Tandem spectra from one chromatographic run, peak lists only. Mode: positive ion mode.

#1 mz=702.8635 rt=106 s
# 50-100%
242.9254, 226.9510
# 5-20%
430.9133, 378.9005, 362.9264, 310.9135, 258.8994, 174.9381, 158.9648, 122.9251, 106.9508, 90.9775
# 0-5%
674.3548, 436.3930, 380.8462, 294.9384, 156.8500

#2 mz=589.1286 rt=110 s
# 50-100%
423.0802
# 20-50%
321.0498, 261.0287
# 5-20%
363.0580, 279.0387, 203.0691, 96.0115, 80.0471, 63.9107

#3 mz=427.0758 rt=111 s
# 50-100%
279.0385, 261.0279
# 20-50%
427.0752, 321.0493
# 5-20%
333.0491, 291.0379, 273.0284, 265.0231, 243.0177, 237.0281, 219.0177, 201.0070, 189.0073, 170.9966, 158.9968
# 0-5%
399.0776, 351.0569, 309.0494, 247.0119, 231.0177, 193.0021, 177.0071

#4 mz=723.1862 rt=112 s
# 50-100%
441.0908
# 20-50%
399.0804, 381.0701, 321.0496, 261.0280
# 5-20%
351.0597, 291.0382, 279.0391
# 0-5%
305.7694, 221.7569, 217.1407, 153.0650, 110.9647, 55.9990

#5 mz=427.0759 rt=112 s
# 50-100%
261.0280
# 20-50%
321.0497, 279.0387, 243.0164
# 5-20%
427.0759, 351.0584, 291.0383, 279.0098, 273.0283, 265.0231, 237.0291, 219.0179, 201.0072, 189.0078, 170.9964, 158.9969
# 0-5%
399.0797, 247.0122, 231.0168, 182.9969, 177.0078, 98.9764

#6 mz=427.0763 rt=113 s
# 50-100%
279.0386, 261.0276
# 20-50%
321.0495, 291.0375, 243.0174
# 5-20%
427.0772, 309.0533, 273.0280, 265.0233, 261.0528, 237.0274, 219.0175, 201.0073, 170.9970, 158.9965
# 0-5%
94.0005

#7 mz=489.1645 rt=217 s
# 50-100%
323.1162, 281.1060
# 20-50%
489.1658, 299.1168
# 5-20%
327.0478, 323.1528, 283.0850, 281.0772, 265.0744, 263.0951
# 0-5%
365.0651, 294.2487, 241.0773, 169.0826, 76.9716

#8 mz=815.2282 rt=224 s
# 50-100%
427.0911
# 20-50%
445.1023, 283.0483
# 5-20%
301.0598
# 0-5%
739.6285, 418.1402, 412.4819, 409.0807, 325.0591, 197.1329, 194.8201, 67.9398, 58.9112

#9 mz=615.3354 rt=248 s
# 50-100%
615.3338
# 20-50%
453.1730
# 5-20%
299.1096, 291.1193
# 0-5%
319.2595, 273.7675, 254.0212, 185.0423, 164.1167, 98.8580

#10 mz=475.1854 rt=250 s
# 50-100%
429.1794
# 20-50%
309.1373
# 5-20%
447.1911, 327.1486, 327.0697, 312.9870, 267.1313
# 0-5%
303.2192

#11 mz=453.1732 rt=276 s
# 50-100%
453.1699, 291.1195
# 20-50%
185.0422
# 5-20%
339.2112
# 0-5%
370.1003, 337.0909, 336.3781, 247.1290, 237.2146, 216.0997, 207.0951, 86.9972, 52.9839

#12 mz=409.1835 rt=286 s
# 50-100%
409.1836
# 20-50%
212.1727
# 5-20%
211.1688
# 0-5%
289.1113, 279.1629, 183.9529, 107.0940

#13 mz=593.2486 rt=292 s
# 50-100%
547.2422
# 20-50%
433.2074
# 5-20%
534.3587, 415.2002, 342.8840, 289.7771, 260.9225, 234.2486, 174.9425, 143.1744, 122.1304

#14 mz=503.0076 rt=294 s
# 50-100%
395.0281, 377.0181
# 20-50%
456.9733
# 5-20%
474.9891, 418.0409, 393.0098, 340.9988, 129.0551, 70.9417

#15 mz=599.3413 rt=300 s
# 50-100%
599.3400
# 5-20%
485.2697, 299.1086
# 0-5%
406.2915, 142.9507, 54.9028

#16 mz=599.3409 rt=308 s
# 50-100%
599.3408
# 20-50%
299.1096
# 5-20%
437.2170
# 0-5%
316.7800, 300.8206, 176.2057

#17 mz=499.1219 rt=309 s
# 50-100%
499.1212, 337.0679
# 5-20%
336.4640, 336.4243
# 0-5%
380.5984, 336.5171, 106.7475, 79.9119, 62.7842, 52.4618, 52.4232

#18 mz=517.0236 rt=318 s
# 50-100%
409.0447, 391.0337
# 5-20%
470.9896, 453.4883, 442.4738, 389.0164, 373.0237, 270.8760

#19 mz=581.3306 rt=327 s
# 50-100%
581.3292
# 20-50%
299.1101
# 5-20%
467.2617
# 0-5%
425.7779, 219.2368, 78.9485

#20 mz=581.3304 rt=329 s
# 50-100%
581.3293
# 5-20%
467.2626, 299.1109
# 0-5%
481.2373, 156.8881, 66.0428, 61.0397

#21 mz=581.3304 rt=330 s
# 50-100%
581.3298
# 5-20%
467.2608, 299.1097
# 0-5%
489.0426, 376.8410, 214.8694, 82.8761, 63.0114

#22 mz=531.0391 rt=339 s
# 50-100%
485.0067, 423.0593, 405.0489
# 20-50%
421.0444
# 5-20%
503.0135, 466.9974, 432.4664, 403.0353, 387.0402, 303.3065, 145.9509, 140.8772, 94.9577

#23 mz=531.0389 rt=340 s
# 50-100%
423.0599, 405.0491
# 20-50%
485.0054
# 5-20%
466.9978, 439.0531, 428.0660, 421.0440, 403.0305, 387.0392, 369.0313
# 0-5%
527.0496, 377.0561, 253.3185

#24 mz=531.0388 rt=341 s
# 50-100%
423.0603, 405.0488
# 20-50%
485.0053
# 5-20%
503.0164, 443.9817, 428.0653, 421.0433, 403.0331, 387.0414, 369.0299, 254.9823
# 0-5%
241.9109, 217.8108, 191.9283, 82.9210, 62.0878

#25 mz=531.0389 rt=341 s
# 50-100%
423.0596, 405.0486
# 20-50%
485.0060
# 5-20%
421.0446, 403.0331, 387.0397, 369.0287
# 0-5%
447.0905, 428.0665, 369.2583

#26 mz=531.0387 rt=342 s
# 50-100%
423.0594, 405.0490
# 20-50%
485.0056, 421.0427
# 5-20%
466.9977, 446.0801, 439.0537, 428.0649, 403.0354, 377.0512, 369.0298, 167.9167
# 0-5%
152.1491, 97.0901, 88.9998

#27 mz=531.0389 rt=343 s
# 50-100%
423.0600, 405.0491
# 20-50%
485.0061
# 5-20%
421.0457, 403.0336, 387.0413, 369.0283, 307.7298, 137.1143
# 0-5%
311.0359, 275.0424, 85.0415, 75.0575, 70.9713

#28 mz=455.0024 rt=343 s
# 50-100%
375.0447
# 5-20%
455.0042
# 0-5%
393.0547, 375.0920, 352.0572

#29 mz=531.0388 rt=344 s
# 50-100%
423.0602, 405.0496
# 20-50%
485.0071
# 5-20%
439.0573, 428.0651, 423.6882, 423.1152, 421.0461, 405.0969, 403.0343, 387.0420, 369.0302, 201.1669

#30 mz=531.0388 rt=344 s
# 50-100%
423.0602, 405.0485
# 20-50%
485.0055
# 5-20%
421.0451, 369.0306, 362.8484, 272.7984, 271.8034, 246.8231, 114.9087, 90.8708

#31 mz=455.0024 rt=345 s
# 50-100%
375.0450
# 20-50%
455.0030
# 5-20%
445.6937, 293.1126
# 0-5%
155.0780, 124.0883, 100.9446, 97.8961, 81.9605, 64.0611

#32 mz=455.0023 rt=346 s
# 50-100%
375.0450
# 5-20%
455.0020, 391.7544, 300.1987, 289.1104

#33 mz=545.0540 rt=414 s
# 50-100%
437.0756, 419.0646
# 20-50%
499.0214
# 5-20%
496.6749, 481.0140, 435.0594, 417.0462, 401.0548, 383.0450, 268.9989
# 0-5%
346.0282, 258.0124

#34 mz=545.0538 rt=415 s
# 50-100%
437.0748, 419.0648
# 20-50%
499.0229
# 5-20%
481.0103, 435.0605, 417.0505, 401.0559, 391.0703, 383.0474, 287.0084, 268.9979

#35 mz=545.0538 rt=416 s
# 50-100%
437.0747, 419.0648
# 20-50%
435.0589
# 5-20%
499.0211, 442.0811, 417.0494, 409.0812, 401.0561, 383.0443, 268.9970
# 0-5%
197.9584, 131.9526, 118.9744, 85.8651

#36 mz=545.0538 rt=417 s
# 50-100%
437.0750, 419.0647
# 20-50%
499.0226
# 5-20%
442.0849, 435.0591, 417.0468, 401.0538, 268.9961, 182.8415, 116.9608, 110.0850, 50.0110
# 0-5%
102.1324

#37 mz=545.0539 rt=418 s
# 50-100%
437.0758, 419.0651
# 20-50%
435.0595
# 5-20%
499.0217, 472.7149, 442.0862, 417.0512, 409.0838, 391.0683, 383.0470, 353.7274, 328.2715, 223.0143, 152.8758, 71.9111, 68.0321, 65.0638

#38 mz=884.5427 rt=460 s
# 50-100%
884.5434
# 20-50%
606.2464, 605.2396, 545.2186
# 5-20%
852.5165, 608.2588, 607.2539, 562.2589, 548.2377, 547.2336, 534.2246, 533.2170
# 0-5%
866.5305, 856.5502, 594.2765, 593.2729, 574.2188, 546.2224, 530.2316, 506.2328, 474.2059, 473.1971

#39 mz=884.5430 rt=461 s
# 50-100%
884.5428
# 20-50%
606.2466, 605.2388, 545.2180
# 5-20%
852.5170, 608.2590, 607.2535, 562.2565, 548.2379, 547.2333, 534.2225, 533.2159
# 0-5%
866.5240, 856.5387, 594.2755, 593.2724, 574.2181, 546.2233, 517.2233, 506.2288, 474.2029, 473.1986

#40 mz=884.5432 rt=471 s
# 50-100%
884.5429
# 20-50%
606.2463, 605.2391, 545.2180
# 5-20%
852.5173, 608.2582, 607.2540, 562.2581, 548.2368, 547.2337, 534.2239, 533.2167
# 0-5%
866.5260, 594.2798, 593.2739, 574.2197, 546.2231, 530.2319, 517.2233, 506.2296, 474.2056, 473.1962

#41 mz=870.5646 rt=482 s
# 50-100%
870.5640
# 20-50%
592.2675
# 5-20%
593.2747, 591.2601, 548.2780, 533.2545, 531.2390, 520.2465, 519.2390
# 0-5%
838.5383, 594.2786, 577.2444, 560.2411, 534.2582, 532.2472, 519.3174, 516.2514, 505.2212, 503.2469, 492.2519, 460.2251, 459.2171

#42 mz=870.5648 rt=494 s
# 50-100%
870.5636
# 20-50%
592.2672
# 5-20%
594.2801, 593.2742, 591.2598, 548.2780, 533.2540, 531.2388, 520.2462, 519.2386
# 0-5%
838.5397, 560.2412, 559.2296, 534.2568, 532.2449, 516.2520, 505.2243, 503.2401, 492.2505, 460.2250, 459.2181

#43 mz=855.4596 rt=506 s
# 50-100%
855.4590, 599.2198, 577.2357
# 20-50%
595.2452, 300.9902, 282.9798
# 5-20%
618.2604, 617.2313, 341.0231, 335.2584, 317.1794, 313.2729, 264.9680, 201.0078
# 0-5%
373.2055, 359.0328, 335.1906, 305.9968, 246.9577, 240.9689, 182.9974, 81.0705

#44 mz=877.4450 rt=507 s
# 50-100%
877.4424, 599.2205
# 20-50%
335.2589
# 5-20%
726.5505, 699.7014, 617.2289, 584.0676, 418.3933, 378.0948, 317.1773, 300.9902, 282.9808, 271.1583, 264.9692

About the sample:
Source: Operculicarya decaryi
Mass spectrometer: Orbitrap Fusion
Material: leaf
Setting: botanical garden, adult live plants
Title: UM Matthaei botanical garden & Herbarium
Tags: Plant peptides
Repository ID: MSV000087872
